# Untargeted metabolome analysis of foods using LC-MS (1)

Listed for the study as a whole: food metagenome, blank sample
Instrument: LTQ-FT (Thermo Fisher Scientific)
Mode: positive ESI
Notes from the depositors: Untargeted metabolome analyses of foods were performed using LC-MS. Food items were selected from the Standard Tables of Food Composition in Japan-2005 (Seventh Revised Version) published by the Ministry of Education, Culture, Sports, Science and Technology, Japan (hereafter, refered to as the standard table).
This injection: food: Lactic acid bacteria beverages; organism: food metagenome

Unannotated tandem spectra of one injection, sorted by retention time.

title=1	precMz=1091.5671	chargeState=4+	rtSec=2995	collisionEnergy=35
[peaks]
'1188.4265' '28'
'1298.1692' '25'
'1341.8865' '23'
'1805.5363' '86'
'1864.1740' '21'
'1869.6003' '24'
'1870.8068' '22'
'1888.8806' '35'
'1892.6736' '23'
'1917.2487' '82'
'1935.0774' '38'
'1936.1790' '72'
'1936.9026' '136'
'1941.4933' '82'
'1953.4596' '809'
'1958.6735' '20'
'1960.2062' '67'
'1960.9171' '41'
'1972.5660' '82'
'1973.5463' '25'
'1975.9197' '275'
'1986.2806' '38'
'1991.4460' '44'
'1998.2039' '999'
'1999.6702' '20'

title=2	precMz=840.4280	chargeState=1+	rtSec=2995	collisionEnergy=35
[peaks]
'350.0991' '37'
'426.2508' '20'
'449.3450' '48'
'513.1417' '296'
'567.2969' '32'
'584.2747' '225'
'612.2916' '999'

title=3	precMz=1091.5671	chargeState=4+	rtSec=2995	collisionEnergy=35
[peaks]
'1117.8530' '33'
'1292.9968' '101'
'1342.2052' '999'
'1343.5522' '27'
'1374.5529' '29'
'1893.0599' '24'
'1910.8562' '56'
'1923.6379' '58'
'1934.1749' '139'
'1939.0159' '46'
'1954.1023' '22'
'1956.1155' '23'
'1969.8679' '30'
'1971.4252' '22'
'1981.1863' '37'
'1987.6891' '100'
'1989.8490' '22'
'1991.9641' '57'

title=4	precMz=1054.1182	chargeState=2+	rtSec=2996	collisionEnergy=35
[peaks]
'647.2986' '93'
'742.4265' '112'
'843.5256' '149'
'882.8879' '95'
'898.6038' '172'
'930.4965' '95'
'939.3033' '999'
'941.3333' '156'
'956.4873' '359'
'957.6472' '166'
'981.7329' '93'
'995.5496' '662'
'996.1593' '523'
'1013.5903' '174'
'1014.6880' '95'
'1094.7695' '239'
'1095.7229' '117'
'1151.7507' '603'
'1152.8442' '168'
'1209.5857' '194'
'1264.8204' '269'
'1265.8762' '105'
'1365.9606' '186'
'1366.9830' '122'
'1460.9028' '532'
'1461.9944' '313'
'1666.9866' '294'
'1667.9779' '183'
'1874.5961' '101'
'1894.2649' '118'
'1895.5032' '181'
'1968.9568' '533'
'1977.2391' '97'
'1980.4210' '116'
'1986.3097' '132'
'1996.9426' '361'

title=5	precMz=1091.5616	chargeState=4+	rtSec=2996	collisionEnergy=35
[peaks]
'383.1992' '70'
'384.2114' '36'
'628.4355' '78'
'629.4454' '65'
'708.6937' '40'
'709.5040' '33'
'791.6695' '43'
'792.5779' '46'
'793.7011' '31'
'1117.8022' '63'
'1292.6443' '96'
'1341.9806' '999'
'1342.8812' '30'
'1353.7538' '32'
'1853.6082' '36'
'1872.6512' '171'
'1901.7643' '29'
'1910.6873' '28'
'1921.1415' '31'
'1935.8651' '125'
'1940.1075' '841'
'1951.1671' '41'
'1954.1881' '45'
'1955.3035' '39'
'1956.9701' '34'
'1957.7286' '298'
'1964.6096' '29'
'1972.6136' '34'
'1974.7045' '52'
'1983.0424' '38'
'1984.3094' '69'
'1985.4003' '60'
'1986.4183' '69'
'1988.6575' '204'
'1996.1462' '260'
'1997.5536' '67'

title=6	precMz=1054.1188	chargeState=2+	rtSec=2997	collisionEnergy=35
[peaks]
'647.3293' '68'
'742.3865' '75'
'825.9569' '94'
'840.9415' '65'
'843.4697' '99'
'898.7019' '201'
'939.0885' '766'
'956.4827' '421'
'986.8931' '87'
'995.5334' '999'
'1013.7178' '117'
'1034.9103' '90'
'1094.7988' '320'
'1151.8358' '655'
'1209.6367' '227'
'1264.9009' '295'
'1365.8156' '144'
'1460.9771' '505'
'1667.0419' '434'
'1766.7545' '640'
'1838.0939' '72'
'1860.3009' '147'
'1896.7352' '126'
'1939.8129' '88'
'1960.7975' '71'
'1964.4076' '309'
'1966.1803' '82'
'1967.0153' '114'
'1970.6877' '250'
'1972.5081' '568'
'1981.0729' '568'
'1982.9154' '598'
'1991.3171' '185'
'1993.4977' '222'
'1995.0194' '84'
'1999.6766' '93'

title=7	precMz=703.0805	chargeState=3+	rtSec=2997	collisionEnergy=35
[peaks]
'441.3975' '28'
'547.9253' '23'
'588.6282' '21'
'626.4461' '116'
'655.1214' '29'
'664.1959' '999'
'665.1533' '54'
'683.5739' '58'
'834.1674' '217'
'882.6189' '20'
'939.2165' '969'
'940.1057' '21'
'995.8134' '569'
'1779.5291' '36'
'1905.3885' '24'
'1961.9607' '31'
'1964.4874' '28'
'1971.9465' '28'
'1973.1208' '67'
'1984.5284' '163'
'1995.2548' '68'
'1997.6667' '73'
'1998.4733' '59'
'1999.7977' '21'

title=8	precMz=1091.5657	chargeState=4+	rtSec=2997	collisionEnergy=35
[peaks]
'384.3308' '55'
'629.2715' '57'
'791.6983' '63'
'863.3976' '50'
'1015.7505' '56'
'1049.2719' '57'
'1194.0642' '94'
'1209.8179' '54'
'1341.7848' '81'
'1828.0468' '97'
'1849.7601' '60'
'1868.4620' '143'
'1870.6925' '111'
'1872.9293' '54'
'1893.1896' '54'
'1917.8502' '191'
'1923.0779' '61'
'1934.3988' '261'
'1936.2692' '65'
'1937.1661' '79'
'1941.9910' '179'
'1942.5990' '180'
'1944.7893' '112'
'1951.1785' '401'
'1954.9563' '84'
'1961.2262' '238'
'1964.1464' '999'
'1966.3606' '381'
'1968.9539' '62'
'1971.2467' '666'
'1972.3561' '76'
'1984.3043' '459'
'1988.0081' '78'
'1988.8104' '342'
'1994.7372' '66'
'1995.5363' '728'

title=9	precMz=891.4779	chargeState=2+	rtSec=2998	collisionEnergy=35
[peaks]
'475.4813' '76'
'689.6568' '31'
'707.5428' '387'
'724.8399' '22'
'725.4922' '296'
'787.1398' '22'
'791.8980' '20'
'817.1003' '30'
'1010.1843' '50'
'1057.5989' '999'
'1140.0544' '39'
'1289.8011' '31'
'1308.1293' '25'

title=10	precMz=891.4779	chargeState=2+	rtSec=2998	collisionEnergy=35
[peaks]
'475.1202' '24'
'626.3202' '32'
'707.4323' '329'
'708.5169' '39'
'725.4858' '535'
'816.8651' '61'
'1057.5786' '999'
'1058.4503' '21'
'1156.7080' '68'
'1307.7571' '52'

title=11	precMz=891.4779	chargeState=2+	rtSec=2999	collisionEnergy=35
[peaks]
'475.2178' '28'
'608.3480' '27'
'609.3369' '21'
'626.3344' '66'
'690.6976' '22'
'707.4502' '403'
'708.5196' '265'
'725.4039' '665'
'726.4747' '349'
'808.3478' '42'
'817.2826' '107'
'874.4485' '22'
'909.4902' '27'
'1057.5752' '999'
'1058.5742' '954'
'1059.5714' '39'
'1156.5565' '40'
'1157.6479' '74'
'1256.4678' '52'
'1307.7687' '35'
'1308.7262' '65'

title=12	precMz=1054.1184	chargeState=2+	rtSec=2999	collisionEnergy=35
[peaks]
'441.3180' '55'
'647.3539' '98'
'742.3419' '44'
'826.1356' '41'
'834.0563' '46'
'843.4780' '93'
'859.7458' '59'
'882.7000' '61'
'898.6166' '178'
'899.6311' '57'
'930.8269' '65'
'939.2716' '865'
'941.0195' '155'
'956.5491' '287'
'957.4939' '83'
'986.5072' '42'
'995.8408' '999'
'1013.5516' '160'
'1094.7859' '173'
'1095.8395' '89'
'1151.7936' '491'
'1152.8885' '177'
'1209.7031' '117'
'1210.6544' '45'
'1264.7949' '182'
'1265.9077' '65'
'1365.8097' '165'
'1366.8154' '87'
'1460.9601' '376'
'1461.9532' '176'
'1589.9686' '70'
'1667.0477' '299'
'1667.9994' '137'
'1938.0516' '41'
'1939.3650' '136'
'1982.4652' '107'

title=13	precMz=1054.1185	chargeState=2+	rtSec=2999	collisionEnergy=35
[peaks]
'647.3714' '133'
'742.4780' '112'
'898.6027' '183'
'939.1583' '616'
'940.9146' '103'
'956.5469' '309'
'995.6149' '755'
'1013.8450' '138'
'1094.7551' '334'
'1151.8282' '592'
'1209.6610' '186'
'1264.8931' '161'
'1365.8453' '224'
'1460.9734' '530'
'1589.8107' '100'
'1667.1078' '363'
'1821.1779' '129'
'1861.4371' '121'
'1870.5275' '362'
'1875.3842' '86'
'1876.3367' '140'
'1882.6451' '100'
'1888.0917' '737'
'1890.0061' '90'
'1907.6135' '88'
'1914.5516' '127'
'1941.3826' '160'
'1956.6100' '228'
'1957.4911' '999'
'1960.9662' '156'
'1964.2274' '83'
'1965.2600' '320'
'1968.5792' '147'
'1988.8464' '312'
'1990.9182' '279'
'1997.2313' '98'

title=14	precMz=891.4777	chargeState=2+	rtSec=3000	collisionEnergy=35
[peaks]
'374.0111' '214'
'378.9417' '74'
'626.9438' '119'
'662.1973' '367'
'689.6984' '214'
'707.1390' '209'
'725.6711' '379'
'770.8036' '196'
'778.8123' '277'
'820.5697' '208'
'825.4365' '944'
'857.5709' '575'
'869.0898' '403'
'872.7956' '504'
'873.6968' '101'
'882.8474' '154'
'992.3349' '548'
'1014.1691' '101'
'1015.8806' '241'
'1036.4894' '999'
'1047.8838' '906'
'1057.5361' '649'
'1289.7194' '244'
'1341.7909' '134'
'1504.5596' '78'
'1611.3529' '119'
'1626.3099' '125'
'1638.1635' '287'
'1697.3083' '70'
'1750.8595' '886'
'1755.1229' '282'
'1772.0959' '154'
'1780.8065' '280'

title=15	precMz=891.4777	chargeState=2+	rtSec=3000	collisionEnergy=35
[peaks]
'608.5189' '24'
'626.3276' '36'
'707.4731' '378'
'708.4501' '54'
'725.4457' '535'
'816.9490' '65'
'908.5909' '24'
'1057.5671' '999'
'1058.7061' '28'
'1156.6592' '73'
'1307.6937' '43'

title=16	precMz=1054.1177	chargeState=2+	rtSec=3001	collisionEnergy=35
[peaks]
'441.2627' '40'
'647.4286' '114'
'742.4926' '86'
'825.9498' '37'
'843.5022' '112'
'859.8152' '65'
'882.7941' '102'
'898.6610' '176'
'899.8536' '63'
'930.3680' '77'
'939.2379' '726'
'941.2728' '221'
'956.5254' '264'
'957.5767' '118'
'987.4757' '82'
'995.7905' '999'
'1013.5884' '196'
'1014.6732' '41'
'1094.8167' '231'
'1095.7767' '81'
'1151.7734' '557'
'1152.8772' '212'
'1209.7517' '157'
'1264.8685' '153'
'1266.0520' '57'
'1365.8303' '184'
'1366.9369' '61'
'1460.9845' '491'
'1461.9750' '215'
'1590.0675' '55'
'1667.0067' '355'
'1668.0802' '144'
'1847.3083' '51'
'1871.0275' '60'
'1981.2291' '395'
'1997.2957' '44'

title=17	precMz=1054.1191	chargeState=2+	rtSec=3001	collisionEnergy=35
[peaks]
'441.5517' '52'
'647.3823' '130'
'742.5062' '166'
'834.1219' '97'
'843.5082' '128'
'882.5630' '70'
'898.7534' '210'
'921.6976' '59'
'939.0405' '920'
'941.0671' '229'
'956.5679' '347'
'986.9161' '70'
'995.6013' '999'
'1013.5298' '211'
'1094.8755' '268'
'1151.8708' '783'
'1209.6782' '159'
'1264.8412' '281'
'1365.7930' '316'
'1460.9437' '747'
'1589.9852' '94'
'1667.0028' '434'
'1874.3131' '92'
'1894.8373' '56'
'1915.0931' '53'
'1944.2699' '68'
'1953.5162' '194'
'1959.8507' '63'
'1966.2667' '240'
'1978.3556' '556'
'1981.0331' '191'
'1986.7260' '156'
'1991.9464' '61'
'1993.0770' '139'
'1997.1165' '62'
'1997.8575' '66'

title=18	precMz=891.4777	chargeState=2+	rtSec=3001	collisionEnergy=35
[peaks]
'475.4220' '21'
'608.3062' '25'
'626.4305' '50'
'707.4565' '418'
'708.4896' '167'
'725.3997' '652'
'726.4973' '172'
'808.1021' '35'
'817.1948' '127'
'1057.5779' '999'
'1058.5801' '578'
'1156.5966' '78'
'1157.5155' '43'
'1255.6948' '22'
'1290.3546' '26'
'1307.5909' '48'
'1308.7368' '30'

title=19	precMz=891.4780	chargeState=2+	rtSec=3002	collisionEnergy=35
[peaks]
'608.3544' '26'
'626.3698' '23'
'707.4580' '350'
'708.4114' '39'
'725.4698' '623'
'808.0867' '26'
'816.8376' '45'
'908.5733' '22'
'1057.5862' '999'
'1058.5659' '34'
'1156.6135' '101'
'1255.6313' '26'
'1307.7159' '29'

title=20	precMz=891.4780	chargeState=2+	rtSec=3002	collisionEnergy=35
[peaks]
'320.3845' '547'
'479.9852' '194'
'707.4536' '277'
'716.6965' '542'
'725.5430' '225'
'741.5178' '261'
'791.0856' '218'
'799.5965' '149'
'805.4467' '826'
'808.3500' '592'
'846.5829' '248'
'873.5341' '426'
'874.4800' '999'
'1005.4373' '103'
'1048.6921' '287'
'1057.6692' '343'
'1420.5538' '87'
'1606.7416' '138'
'1614.3837' '399'
'1671.8127' '310'
'1702.8619' '215'
'1712.5369' '118'
'1735.8767' '158'
'1745.8499' '230'

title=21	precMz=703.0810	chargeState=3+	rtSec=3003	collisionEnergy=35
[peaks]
'588.8912' '24'
'626.3890' '94'
'654.8867' '46'
'664.1559' '999'
'665.7717' '72'
'742.4633' '21'
'834.1312' '202'
'939.2415' '936'
'940.2391' '26'
'941.0195' '34'
'995.7746' '572'
'1887.3964' '22'
'1935.6014' '33'
'1944.4357' '26'
'1960.3026' '76'
'1979.5883' '32'
'1981.0541' '41'
'1986.2816' '30'
'1988.3844' '105'
'1989.6119' '241'
'1993.3064' '40'
'1997.4197' '65'
'1998.2142' '88'

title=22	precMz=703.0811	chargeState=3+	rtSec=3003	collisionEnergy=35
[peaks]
'441.4056' '48'
'588.7031' '63'
'626.4282' '95'
'654.6347' '34'
'664.0304' '930'
'683.4907' '79'
'742.3932' '29'
'834.0083' '162'
'939.0647' '999'
'995.5847' '416'
'1359.9904' '34'
'1821.0756' '50'
'1844.7264' '66'
'1857.7040' '35'
'1859.3744' '114'
'1861.1688' '52'
'1877.8217' '36'
'1915.2498' '198'
'1933.0714' '37'
'1941.5470' '37'
'1943.8849' '29'
'1944.9993' '76'
'1950.2853' '82'
'1956.0139' '30'
'1957.2863' '50'
'1958.7948' '31'
'1964.6946' '48'
'1965.5316' '377'
'1969.9484' '774'
'1977.1813' '45'
'1981.2098' '43'
'1987.8533' '210'
'1989.4938' '79'
'1992.9324' '24'
'1996.9784' '25'
'1999.7609' '63'

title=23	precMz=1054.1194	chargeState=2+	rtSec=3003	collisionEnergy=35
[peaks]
'647.2887' '87'
'742.5059' '128'
'843.4216' '139'
'844.4341' '93'
'882.8693' '102'
'898.6010' '148'
'899.6589' '151'
'930.5117' '88'
'939.3639' '937'
'940.1564' '128'
'941.2213' '236'
'956.5045' '382'
'957.6006' '181'
'995.8988' '999'
'996.6464' '246'
'1013.5657' '143'
'1014.6067' '105'
'1094.7793' '172'
'1095.7839' '162'
'1151.7201' '435'
'1152.8160' '338'
'1209.5781' '163'
'1210.6146' '93'
'1264.8824' '163'
'1265.9490' '144'
'1365.8157' '126'
'1366.8727' '144'
'1460.9652' '336'
'1462.0067' '374'
'1463.0531' '109'
'1666.9315' '174'
'1668.0070' '280'
'1927.0028' '105'
'1931.0204' '75'
'1986.3152' '170'
'1992.6385' '89'

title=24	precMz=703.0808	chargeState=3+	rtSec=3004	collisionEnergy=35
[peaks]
'441.4562' '25'
'576.4257' '22'
'588.8220' '76'
'626.4739' '144'
'654.8132' '41'
'664.2194' '929'
'664.9775' '50'
'683.7296' '22'
'834.2281' '252'
'932.3789' '25'
'939.2231' '999'
'941.4441' '28'
'995.8138' '529'
'1739.4089' '24'
'1909.0895' '54'
'1938.1774' '26'
'1948.5758' '56'
'1963.8044' '80'
'1966.8309' '140'
'1973.3053' '43'
'1975.2800' '107'
'1976.0399' '115'
'1977.1854' '34'
'1981.1815' '51'
'1983.9515' '82'
'1991.6886' '135'
'1994.1195' '23'
'1998.1907' '37'
'1999.1814' '56'

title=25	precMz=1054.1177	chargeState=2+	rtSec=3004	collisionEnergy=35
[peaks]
'647.3219' '75'
'742.6219' '74'
'860.1892' '62'
'882.8943' '103'
'898.6729' '161'
'899.7129' '67'
'939.1263' '274'
'939.7537' '587'
'941.3485' '160'
'956.6121' '144'
'957.4910' '144'
'996.1736' '999'
'1013.5679' '113'
'1014.6562' '89'
'1094.6709' '125'
'1095.7726' '165'
'1151.9355' '329'
'1152.8491' '242'
'1153.8206' '88'
'1209.6421' '121'
'1210.6658' '106'
'1264.8315' '78'
'1265.9247' '88'
'1366.8104' '125'
'1460.9895' '205'
'1461.9969' '263'
'1462.9332' '79'
'1667.1420' '156'
'1668.0267' '242'
'1882.8552' '152'
'1923.4651' '74'
'1934.7047' '89'
'1945.2279' '200'
'1967.8529' '68'
'1984.7428' '107'
'1997.0524' '524'

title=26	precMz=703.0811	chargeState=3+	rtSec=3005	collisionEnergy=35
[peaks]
'441.4391' '30'
'547.9481' '25'
'588.6853' '50'
'626.2579' '99'
'654.8019' '43'
'664.0235' '933'
'665.2628' '33'
'666.1017' '41'
'683.5980' '62'
'731.1105' '26'
'742.4222' '32'
'834.0908' '242'
'939.0543' '999'
'939.9669' '59'
'941.1858' '33'
'995.5838' '557'
'1793.6737' '39'
'1838.1482' '45'
'1843.6584' '200'
'1881.0182' '38'
'1888.7548' '182'
'1891.8746' '58'
'1904.1027' '32'
'1907.9735' '275'
'1910.2167' '27'
'1928.2108' '51'
'1940.2200' '64'
'1947.5453' '45'
'1954.0325' '31'
'1959.8627' '261'
'1964.9052' '133'
'1986.5040' '107'
'1992.0403' '854'
'1994.5051' '146'
'1996.3346' '41'
'1999.3014' '41'

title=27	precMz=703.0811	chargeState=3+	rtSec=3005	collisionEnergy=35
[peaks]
'548.2160' '23'
'576.6776' '30'
'589.0262' '23'
'626.4657' '104'
'654.9033' '36'
'664.2933' '999'
'683.5833' '54'
'834.3214' '197'
'939.3267' '861'
'940.1851' '44'
'995.5186' '204'
'996.1504' '315'
'1915.5955' '46'
'1920.3982' '31'
'1935.0055' '37'
'1948.1638' '29'
'1979.3588' '90'
'1986.4988' '22'
'1992.3884' '34'
'1999.6301' '33'

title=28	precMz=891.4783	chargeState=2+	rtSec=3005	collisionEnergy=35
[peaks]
'476.2988' '23'
'603.3397' '27'
'608.4510' '37'
'627.3502' '57'
'690.6237' '41'
'707.5407' '357'
'708.5463' '290'
'725.4028' '433'
'726.5218' '375'
'808.6733' '88'
'817.4200' '117'
'908.4353' '29'
'1045.6610' '44'
'1057.6692' '814'
'1058.6663' '999'
'1059.4856' '40'
'1156.6584' '104'
'1157.7280' '20'
'1256.6372' '24'
'1308.6749' '37'

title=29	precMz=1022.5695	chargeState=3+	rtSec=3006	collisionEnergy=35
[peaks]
'674.8970' '98'
'730.9592' '198'
'742.5900' '125'
'803.3604' '235'
'898.6849' '154'
'901.6741' '141'
'921.6470' '118'
'945.8348' '219'
'958.1755' '510'
'977.8199' '84'
'983.5781' '374'
'986.6145' '500'
'1084.6697' '354'
'1094.8276' '225'
'1151.7303' '301'
'1162.6766' '704'
'1163.4537' '101'
'1191.2549' '107'
'1265.0371' '80'
'1313.2802' '788'
'1313.8905' '167'
'1418.3702' '378'
'1461.2501' '107'
'1605.9437' '142'
'1894.1809' '83'
'1896.4840' '77'
'1915.0490' '105'
'1926.0178' '186'
'1964.8928' '76'
'1971.9347' '559'
'1972.5826' '180'
'1984.6321' '999'
'1993.9991' '134'
'1994.8083' '99'
'1997.6224' '516'
'1999.3206' '269'

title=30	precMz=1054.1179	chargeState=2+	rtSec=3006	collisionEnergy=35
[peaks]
'647.2458' '92'
'742.4111' '81'
'843.4299' '91'
'882.9440' '77'
'898.6993' '155'
'899.7109' '108'
'930.7788' '78'
'939.0466' '198'
'939.7234' '845'
'941.7999' '183'
'956.5123' '277'
'957.5186' '168'
'995.9475' '999'
'996.7551' '224'
'1013.5608' '128'
'1014.5477' '97'
'1094.7533' '162'
'1095.7494' '125'
'1151.7617' '349'
'1152.7734' '304'
'1209.6304' '142'
'1210.7642' '91'
'1264.8314' '110'
'1265.8834' '109'
'1365.8761' '113'
'1366.8656' '110'
'1460.9596' '293'
'1461.9753' '310'
'1463.1204' '105'
'1666.9133' '189'
'1668.0480' '281'
'1966.6586' '110'
'1978.3508' '126'
'1986.9874' '90'
'1998.0204' '253'
'1999.9495' '321'

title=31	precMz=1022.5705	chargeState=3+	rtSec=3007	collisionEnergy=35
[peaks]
'731.5840' '127'
'742.4435' '201'
'803.5786' '383'
'898.6493' '282'
'901.6952' '276'
'946.1744' '520'
'958.1475' '999'
'959.2820' '115'
'977.7373' '129'
'983.7722' '854'
'986.7643' '931'
'1084.8170' '783'
'1094.7197' '332'
'1151.7832' '480'
'1152.8462' '223'
'1162.6766' '414'
'1163.3499' '727'
'1185.7129' '104'
'1191.5280' '226'
'1264.8843' '109'
'1313.3219' '572'
'1313.9944' '963'
'1418.6267' '611'
'1461.0917' '286'
'1605.7809' '111'
'1606.8745' '106'
'1889.5568' '133'
'1891.9866' '141'
'1924.8295' '120'
'1941.5486' '134'
'1954.1749' '166'
'1959.4431' '611'
'1962.4617' '211'
'1987.2526' '268'
'1994.3749' '143'
'1999.4431' '186'

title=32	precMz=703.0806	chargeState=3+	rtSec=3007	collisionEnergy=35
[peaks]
'441.3926' '30'
'547.8599' '20'
'588.7094' '54'
'617.1138' '30'
'626.3884' '133'
'664.0950' '999'
'833.9843' '153'
'882.5750' '23'
'939.0799' '982'
'939.7812' '59'
'956.5352' '21'
'995.5892' '395'
'1013.7377' '20'
'1868.3406' '53'
'1911.6349' '40'
'1923.9669' '134'
'1930.5560' '80'
'1935.2419' '29'
'1940.7792' '304'
'1942.0890' '34'
'1945.0013' '23'
'1948.6946' '48'
'1953.7997' '20'
'1955.2455' '618'
'1957.1628' '80'
'1957.8611' '30'
'1959.6722' '47'
'1963.6467' '212'
'1964.6801' '44'
'1973.5354' '143'
'1975.9763' '24'
'1976.6195' '23'
'1981.4454' '99'
'1985.9147' '58'
'1998.9396' '27'
'1999.8108' '659'

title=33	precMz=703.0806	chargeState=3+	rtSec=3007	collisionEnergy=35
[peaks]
'441.3890' '25'
'588.7665' '30'
'626.4760' '117'
'654.9110' '35'
'664.2587' '878'
'665.6034' '20'
'683.7540' '47'
'742.4995' '20'
'834.3039' '211'
'939.3574' '999'
'995.8054' '521'
'996.7731' '37'
'1908.8787' '22'
'1930.9596' '40'
'1949.0670' '23'
'1978.2898' '46'

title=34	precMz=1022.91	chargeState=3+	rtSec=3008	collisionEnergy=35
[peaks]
'730.9783' '105'
'742.5394' '169'
'803.4718' '192'
'898.7949' '109'
'901.5095' '149'
'941.2343' '80'
'945.8856' '280'
'958.0383' '647'
'983.6570' '368'
'986.4978' '606'
'1084.5990' '361'
'1094.9542' '250'
'1151.7474' '460'
'1162.8029' '699'
'1185.8315' '92'
'1313.3407' '999'
'1418.3256' '368'
'1460.9747' '137'
'1605.8287' '141'
'1910.0900' '91'
'1934.0348' '313'
'1948.0953' '445'
'1950.7820' '685'
'1952.4686' '150'
'1954.3097' '451'
'1965.2887' '125'
'1967.7465' '81'
'1969.1453' '280'
'1971.8192' '229'
'1974.7025' '874'
'1978.6017' '128'
'1981.4979' '265'
'1986.7374' '257'
'1989.2255' '120'
'1991.6769' '105'
'1993.5394' '277'

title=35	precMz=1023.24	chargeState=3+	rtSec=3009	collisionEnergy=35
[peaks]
'632.8771' '68'
'731.0041' '126'
'731.6541' '87'
'742.4546' '131'
'803.4817' '199'
'804.1199' '147'
'898.6753' '126'
'901.5582' '139'
'936.8123' '65'
'946.1599' '327'
'949.2791' '82'
'958.2681' '843'
'977.8087' '73'
'983.8949' '476'
'986.7373' '397'
'1084.8378' '409'
'1094.7129' '135'
'1095.7944' '72'
'1151.7913' '309'
'1152.9583' '110'
'1162.9918' '668'
'1163.9094' '97'
'1185.6072' '77'
'1191.4614' '144'
'1313.6056' '999'
'1314.5084' '98'
'1348.7831' '70'
'1418.5797' '358'
'1419.3094' '105'
'1460.8718' '120'
'1461.8983' '75'
'1606.8741' '82'
'1942.7351' '310'
'1965.8168' '102'
'1987.7039' '67'
'1994.2649' '71'

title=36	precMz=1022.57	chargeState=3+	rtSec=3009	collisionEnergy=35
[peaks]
'857.5712' '53'
'997.3374' '45'
'1084.8770' '64'
'1313.3956' '106'
'1432.5656' '72'
'1832.2072' '57'
'1870.1661' '84'
'1881.9249' '55'
'1891.8761' '68'
'1912.5416' '57'
'1919.0409' '101'
'1920.9982' '629'
'1924.9530' '109'
'1929.5760' '84'
'1932.1991' '470'
'1934.6710' '106'
'1938.6609' '81'
'1948.3832' '113'
'1949.0554' '155'
'1954.2904' '412'
'1957.6150' '75'
'1958.5173' '60'
'1960.4594' '56'
'1961.1498' '65'
'1962.6946' '66'
'1966.6248' '177'
'1972.0516' '48'
'1973.2942' '187'
'1979.2107' '106'
'1981.4246' '55'
'1988.4618' '999'
'1990.4230' '96'
'1991.8932' '66'
'1994.3840' '102'
'1995.7921' '340'
'1998.9208' '288'

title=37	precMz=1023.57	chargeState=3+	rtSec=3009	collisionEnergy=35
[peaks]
'730.9550' '90'
'731.7218' '125'
'742.4507' '141'
'803.5933' '213'
'804.4464' '103'
'898.7266' '130'
'899.7850' '108'
'901.8309' '206'
'946.3314' '475'
'958.3735' '785'
'959.1165' '130'
'978.7698' '90'
'983.9603' '795'
'986.9462' '749'
'1084.9189' '455'
'1085.6541' '115'
'1094.7783' '192'
'1095.8009' '125'
'1151.7781' '222'
'1152.8621' '199'
'1163.1133' '702'
'1163.8372' '261'
'1191.6873' '150'
'1264.8700' '92'
'1313.7347' '999'
'1314.5350' '394'
'1418.7350' '345'
'1419.4960' '227'
'1460.9149' '113'
'1461.8768' '117'
'1605.7197' '91'
'1920.0106' '123'
'1946.3845' '268'
'1961.8264' '109'
'1976.3430' '133'
'1981.5677' '139'

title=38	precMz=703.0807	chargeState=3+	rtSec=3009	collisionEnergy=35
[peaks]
'441.3303' '28'
'548.0839' '28'
'588.8917' '37'
'626.5597' '134'
'664.2707' '999'
'665.5090' '33'
'683.6107' '47'
'834.3162' '204'
'882.8796' '28'
'939.3115' '940'
'940.1739' '75'
'995.9067' '552'
'1013.6380' '28'
'1888.9587' '28'
'1898.0486' '26'
'1928.9301' '20'
'1970.1570' '461'
'1979.1561' '63'
'1980.3104' '25'
'1985.3827' '55'
'1989.4613' '34'
'1998.1688' '30'

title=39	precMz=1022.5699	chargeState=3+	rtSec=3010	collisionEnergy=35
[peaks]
'672.4177' '60'
'731.0387' '139'
'742.3478' '195'
'803.4731' '228'
'892.7523' '60'
'898.6107' '231'
'908.3082' '118'
'921.7172' '86'
'936.6588' '64'
'946.1539' '156'
'949.4996' '86'
'958.1062' '644'
'958.7697' '71'
'977.8955' '155'
'983.7352' '504'
'986.7855' '715'
'1084.6914' '478'
'1094.7329' '269'
'1151.7299' '247'
'1152.9810' '116'
'1162.9744' '684'
'1313.4917' '999'
'1418.5443' '325'
'1461.0043' '181'
'1605.7113' '146'
'1801.9757' '70'
'1894.4701' '59'
'1948.7408' '112'
'1956.8669' '139'
'1961.7864' '104'
'1968.9489' '265'
'1979.6349' '59'
'1980.5105' '194'
'1984.2511' '82'
'1985.5994' '253'
'1997.5634' '156'

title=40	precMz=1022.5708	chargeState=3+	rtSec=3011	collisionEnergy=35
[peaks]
'441.4818' '72'
'731.3622' '160'
'742.3575' '147'
'803.6279' '248'
'898.6486' '176'
'901.6603' '262'
'921.7284' '82'
'941.1643' '76'
'946.0914' '379'
'957.9668' '517'
'958.6465' '566'
'977.7266' '110'
'983.8473' '559'
'986.8054' '607'
'1084.8442' '663'
'1094.7341' '278'
'1151.8300' '496'
'1152.9231' '100'
'1163.0277' '999'
'1191.5483' '136'
'1264.8810' '72'
'1313.2161' '470'
'1313.8335' '919'
'1418.2856' '140'
'1419.0564' '334'
'1460.8868' '132'
'1605.8107' '134'
'1606.8054' '100'
'1935.0260' '121'
'1936.5839' '73'
'1946.3417' '84'
'1950.8302' '175'
'1969.1698' '191'
'1978.0114' '142'
'1982.0911' '293'
'1988.6887' '220'
